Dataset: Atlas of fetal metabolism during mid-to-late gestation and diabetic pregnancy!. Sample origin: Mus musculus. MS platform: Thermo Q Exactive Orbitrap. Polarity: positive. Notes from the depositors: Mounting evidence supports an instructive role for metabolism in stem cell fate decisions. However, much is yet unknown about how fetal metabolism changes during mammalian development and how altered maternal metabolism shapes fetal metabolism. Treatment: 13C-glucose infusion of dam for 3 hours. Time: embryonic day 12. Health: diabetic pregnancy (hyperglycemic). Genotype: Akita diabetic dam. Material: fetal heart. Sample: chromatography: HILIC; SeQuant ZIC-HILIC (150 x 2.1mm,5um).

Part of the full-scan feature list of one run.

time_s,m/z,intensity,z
236,223.9959,1.3e4,-
236,384.2202,1.3e4,-
236,224.0913,1.3e4,-
236,208.0636,1.3e4,-
240,193.0946,1.9e5,-
240,332.1696,1.3e5,-
240,226.0818,1.1e5,1
240,210.0500,7.4e4,-
240,300.1740,6.2e4,-
240,329.0835,5.7e4,-
240,167.0831,5.3e4,-
240,103.0546,4.3e4,-
240,404.2172,4.2e4,1
240,188.0678,3.9e4,-
240,149.0596,3.8e4,-
240,118.0653,3.2e4,-
240,131.0491,3.0e4,-
240,574.1756,2.8e4,-
240,181.0525,2.3e4,-
240,472.1804,2.2e4,-
240,207.1128,2.2e4,-
240,152.0375,2.0e4,-
240,253.2634,1.5e4,-
240,276.1435,1.5e4,-
240,388.1954,1.2e4,-
240,156.0289,1.1e4,-
243,164.0374,1.7e5,1
243,166.0623,1.1e5,-
243,298.1139,7.4e4,-
243,166.0920,5.8e4,-
243,478.1458,5.0e4,-
243,200.1279,5.0e4,-
243,324.1282,4.6e4,-
243,216.1228,4.6e4,-
243,149.0806,4.1e4,-
243,330.0589,3.9e4,-
243,252.0482,2.4e4,-
243,126.0662,2.4e4,-
243,336.1919,2.2e4,-
243,131.0703,1.9e4,-
